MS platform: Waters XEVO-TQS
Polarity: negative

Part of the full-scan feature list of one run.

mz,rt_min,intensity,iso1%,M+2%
79.195,12.86,3.9e5,-,-
146.496,12.89,4.7e5,-,-
162.058,12.92,1.2e6,-,-
423.350,12.92,1.1e6,-,-
178.484,12.92,8.6e5,-,-
132.597,12.92,7.4e5,-,-
166.514,12.92,6.5e5,-,-
422.618,12.96,1.0e6,-,-
132.797,12.96,9.3e5,-,-
190.322,12.96,4.4e5,-,-
449.685,12.99,2.3e6,-,-
421.687,12.99,2.1e6,-,-
450.350,12.99,1.8e6,-,-
450.616,12.99,9.7e5,-,-
449.552,12.99,9.6e5,-,-
135.058,12.99,9.3e5,-,-
158.533,12.99,7.5e5,-,-
134.393,12.99,7.2e5,-,-
411.978,12.99,3.4e5,-,-
421.621,13.03,2.3e6,-,-
449.752,13.03,2.1e6,121,-
423.084,13.03,1.9e6,-,-
158.400,13.03,1.8e6,-,-
161.726,13.03,1.5e6,-,-
421.554,13.03,1.4e6,-,-
451.082,13.03,1.1e6,-,-
423.217,13.03,9.5e5,-,-
451.281,13.03,8.4e5,-,-
168.708,13.03,5.0e5,-,-
449.818,13.06,1.9e6,127,-
158.799,13.06,1.4e6,-,-
450.882,13.06,1.3e6,112,-
132.930,13.06,8.0e5,-,-
150.819,13.06,7.0e5,-,-
450.284,13.09,1.6e6,-,-
422.951,13.09,1.3e6,92,-
450.550,13.09,9.3e5,-,-
99.013,13.09,7.0e5,-,-
98.946,13.09,6.7e5,-,-
422.685,13.09,5.8e5,-,-
421.754,13.13,2.0e6,-,-
451.015,13.13,1.3e6,-,-
451.148,13.13,1.3e6,-,-
604.106,13.13,1.0e6,-,-
604.172,13.13,9.4e5,-,-
219.650,13.13,6.2e5,-,-
158.467,13.16,1.6e6,-,-
207.413,13.16,1.5e6,-,-
205.817,13.16,1.3e6,-,-
136.654,13.16,8.1e5,-,-
162.125,13.19,9.5e5,-,-
178.418,13.19,9.4e5,-,-
207.613,13.19,7.4e5,-,-
136.587,13.19,6.4e5,-,-
178.883,13.23,1.5e6,-,-
205.485,13.23,1.4e6,-,-
450.683,13.23,1.1e6,-,-
209.541,13.23,9.4e5,-,-
604.039,13.23,8.7e5,-,-
604.239,13.23,8.0e5,-,-
221.712,13.23,8.0e5,-,-
161.526,13.23,7.8e5,-,-
411.845,13.23,7.4e5,-,-
450.749,13.23,7.4e5,-,-
163.388,13.23,6.9e5,-,-
134.725,13.26,2.1e6,-,-
205.418,13.26,9.9e5,-,-
96.685,13.26,9.0e5,-,-
134.459,13.26,8.5e5,-,-
150.620,13.26,7.7e5,-,-
132.464,13.26,7.5e5,-,-
164.120,13.26,7.1e5,-,-
207.746,13.29,2.2e6,-,-
450.018,13.29,2.0e6,-,-
205.285,13.29,1.9e6,-,-
158.733,13.29,1.3e6,-,-
205.618,13.29,1.2e6,-,-
132.531,13.29,1.2e6,-,-
158.999,13.29,9.8e5,-,-
221.778,13.29,8.3e5,-,-
163.721,13.29,5.6e5,-,-
256.027,13.33,1.8e6,-,-
158.334,13.33,1.4e6,-,-
134.792,13.33,1.2e6,-,-
603.773,13.33,1.1e6,-,-
161.460,13.33,8.5e5,-,-
166.647,13.33,7.0e5,-,-
166.381,13.33,6.3e5,-,-
151.152,13.36,1.8e6,-,-
193.514,13.36,1.5e6,-,-
196.174,13.36,1.5e6,-,-
423.017,13.36,1.4e6,-,-
160.130,13.36,1.2e6,-,-
207.679,13.36,1.1e6,-,-
132.664,13.36,1.0e6,-,-
423.483,13.36,9.6e5,-,-
179.415,13.36,6.1e5,-,-
158.400,13.39,1.5e6,-,-
198.169,13.39,1.5e6,52,-
132.265,13.39,1.0e6,-,-
134.725,13.43,2.2e6,-,-
132.597,13.43,1.4e6,-,-
205.950,13.43,1.1e6,-,-
134.991,13.43,1.0e6,-,-
205.884,13.43,9.2e5,-,-
203.756,13.43,8.2e5,-,-
166.447,13.43,7.4e5,-,-
163.455,13.43,6.2e5,-,-
200.098,13.46,2.1e6,-,-
134.526,13.46,1.3e6,-,-
150.487,13.46,1.3e6,-,-
209.209,13.46,1.2e6,-,-
132.730,13.46,1.2e6,-,-
166.979,13.46,7.2e5,-,-
132.996,13.49,1.4e6,-,-
132.930,13.49,1.3e6,-,-
158.600,13.49,1.3e6,-,-
205.684,13.49,1.3e6,-,-
133.129,13.49,1.0e6,-,-
158.267,13.49,1.0e6,-,-
202.027,13.49,9.7e5,-,-
179.681,13.49,9.6e5,-,-
423.217,13.49,9.6e5,-,-
133.063,13.49,9.6e5,-,-
205.751,13.49,9.5e5,-,-
450.816,13.49,8.6e5,-,-
219.583,13.49,8.3e5,-,-
180.214,13.49,8.0e5,-,-
255.096,13.49,6.4e5,-,-
132.863,13.53,2.0e6,-,-
158.866,13.53,1.9e6,-,-
158.201,13.53,1.4e6,-,-
150.819,13.53,1.0e6,-,-
207.812,13.53,8.3e5,-,-
451.082,13.53,7.9e5,-,-
449.685,13.53,7.0e5,-,-
137.585,13.53,6.7e5,-,-
221.512,13.53,6.5e5,-,-
422.020,13.56,1.9e6,-,-
205.551,13.56,1.6e6,-,-
158.666,13.56,1.6e6,-,-
200.165,13.56,1.5e6,-,-
193.780,13.56,1.4e6,-,-
207.945,13.56,1.4e6,-,-
449.618,13.56,1.3e6,-,-
193.647,13.56,1.3e6,-,-
258.687,13.56,1.1e6,-,-
450.616,13.56,6.1e5,-,-
166.713,13.59,1.7e6,-,-
179.349,13.59,1.7e6,-,-
201.362,13.59,1.4e6,-,-
181.677,13.59,1.3e6,-,-
201.229,13.63,2.1e6,-,-
201.561,13.63,2.0e6,-,-
201.495,13.63,1.9e6,-,-
261.680,13.63,1.7e6,-,-
151.019,13.63,1.5e6,-,-
193.847,13.63,1.4e6,-,-
261.348,13.63,1.1e6,-,-
412.044,13.63,1.0e6,-,-
165.317,13.66,1.2e6,-,-
310.826,13.66,1.2e6,-,-
311.225,13.66,1.2e6,-,-
411.645,13.66,8.5e5,-,-
256.094,13.69,1.8e6,-,-
257.091,13.69,1.4e6,-,-
219.916,13.69,1.1e6,-,-
237.007,13.69,7.5e5,-,-
258.820,13.69,5.7e5,-,-
449.752,13.73,2.0e6,-,-
450.483,13.73,1.8e6,-,-
181.610,13.73,1.6e6,-,-
198.901,13.73,9.7e5,-,-
221.446,13.73,9.7e5,-,-
219.783,13.73,9.6e5,-,-
134.925,13.73,8.9e5,-,-
179.948,13.73,7.5e5,-,-
201.761,13.76,2.3e6,-,-
163.189,13.76,1.8e6,-,-
201.694,13.76,1.6e6,-,-
236.808,13.76,1.2e6,-,-
261.614,13.79,1.9e6,39,-
158.733,13.79,1.3e6,-,-
236.874,13.79,1.0e6,-,-
261.281,13.79,1.0e6,-,-
181.743,13.79,9.5e5,-,-
172.765,13.83,1.3e6,-,-
219.716,13.83,1.1e6,-,-
258.754,13.83,6.3e5,-,-
259.951,13.86,2.2e6,-,-
201.295,13.86,1.7e6,-,-
261.547,13.86,1.6e6,-,-
221.579,13.86,1.1e6,-,-
258.887,13.86,1.1e6,-,-
260.084,13.89,1.5e6,-,-
168.775,13.89,1.2e6,-,-
179.881,13.89,1.2e6,-,-
450.084,13.89,1.1e6,-,-
132.797,13.89,1.0e6,-,-
134.459,13.89,1.0e6,-,-
259.219,13.93,2.0e6,-,-
258.089,13.93,1.8e6,-,-
221.845,13.93,1.2e6,-,-
134.592,13.93,9.2e5,-,-
255.163,13.96,1.9e6,-,-
172.433,13.96,1.4e6,-,-
324.659,13.96,1.2e6,-,-
248.512,13.99,1.8e6,-,-
451.015,14.03,1.2e6,-,-
179.814,14.03,9.2e5,-,-
238.803,14.06,1.7e6,-,-
411.978,14.06,1.5e6,-,-
238.603,14.06,1.3e6,-,-
121.225,14.06,1.3e6,-,-
151.883,14.06,1.1e6,-,-
179.216,14.10,2.1e6,-,-
261.481,14.10,1.8e6,-,-
258.621,14.10,1.4e6,-,-
450.417,14.10,1.3e6,-,-
201.960,14.10,1.1e6,-,-
236.741,14.10,8.8e5,-,-
267.200,14.13,1.4e6,-,-
265.072,14.13,9.9e5,-,-
324.592,14.13,6.6e5,-,-
325.191,14.16,2.1e6,-,-
110.917,14.16,1.5e6,-,-
264.806,14.16,1.5e6,-,-
173.630,14.16,1.2e6,-,-
219.650,14.16,1.1e6,-,-
258.421,14.16,1.1e6,-,-
100.809,14.16,1.0e6,-,-
120.494,14.16,8.2e5,-,-
338.890,14.20,1.4e6,-,-
193.248,14.20,1.2e6,-,-
110.651,14.23,1.5e6,-,-
173.563,14.23,1.4e6,-,-
221.645,14.23,1.1e6,-,-
238.470,14.23,1.1e6,-,-
165.583,14.23,1.0e6,-,-
324.991,14.23,1.0e6,-,-
108.988,14.26,1.6e6,-,-
172.965,14.26,1.2e6,-,-
310.560,14.26,1.1e6,-,-
450.151,14.26,9.0e5,-,-
151.817,14.30,1.9e6,-,-
165.516,14.30,1.2e6,-,-
179.482,14.30,9.8e5,-,-
266.934,14.33,1.8e6,-,-
173.962,14.33,1.6e6,-,-
165.383,14.36,1.9e6,-,-
213.066,14.36,1.4e6,-,-
150.420,14.36,1.3e6,-,-
136.920,14.36,1.3e6,-,-
186.598,14.36,1.2e6,-,-
136.055,14.40,1.8e6,-,-
221.712,14.40,1.8e6,-,-
110.585,14.40,1.7e6,-,-
311.092,14.40,1.4e6,-,-
450.284,14.40,1.4e6,-,-
136.787,14.40,1.4e6,-,-
310.826,14.40,1.4e6,-,-
248.512,14.40,1.4e6,-,-
174.029,14.40,1.3e6,-,-
338.957,14.40,1.3e6,-,-
151.950,14.40,1.2e6,-,-
268.663,14.43,1.2e6,-,-
179.681,14.43,1.1e6,-,-
338.691,14.43,9.4e5,-,-
292.804,14.46,1.8e6,-,-
173.829,14.46,1.7e6,-,-
165.849,14.46,1.0e6,-,-
255.362,14.50,1.9e6,-,-
239.069,14.50,1.5e6,-,-
187.662,14.50,1.3e6,-,-
117.102,14.50,1.1e6,-,-
110.718,14.53,1.8e6,-,-
152.016,14.53,1.6e6,-,-
292.604,14.53,1.5e6,-,-
210.872,14.53,1.5e6,-,-
264.739,14.53,1.3e6,-,-
61.439,14.53,1.1e6,-,-
153.679,14.53,1.1e6,-,-
169.307,14.53,1.1e6,-,-
151.551,14.56,1.9e6,-,-
199.167,14.56,1.8e6,-,-
165.782,14.56,1.7e6,-,-
267.200,14.56,1.3e6,-,-
222.044,14.56,1.2e6,-,-
165.716,14.56,1.1e6,-,-
108.589,14.60,2.0e6,-,-
108.656,14.60,1.6e6,-,-
265.005,14.60,1.2e6,-,-
249.044,14.63,1.5e6,-,-
187.795,14.63,1.4e6,-,-
152.149,14.66,1.6e6,-,-
264.939,14.66,1.6e6,-,-
164.319,14.66,1.4e6,-,-
187.529,14.66,1.3e6,-,-
172.765,14.66,1.2e6,-,-
182.674,14.70,1.8e6,-,-
422.419,14.70,1.4e6,-,-
266.468,14.70,1.3e6,-,-
151.617,14.70,9.9e5,-,-
136.055,14.73,1.9e6,-,-
152.083,14.73,1.7e6,-,-
183.140,14.73,1.6e6,-,-
265.072,14.73,1.5e6,-,-
223.042,14.73,1.5e6,-,-
162.723,14.73,1.4e6,-,-
421.621,14.73,1.2e6,-,-
187.861,14.73,1.2e6,-,-
258.820,14.76,1.0e6,-,-
174.029,14.80,1.6e6,-,-
186.598,14.80,1.2e6,-,-
212.734,14.80,9.0e5,-,-
100.742,14.80,8.4e5,-,-
173.696,14.83,1.7e6,-,-
158.068,14.86,1.1e6,-,-
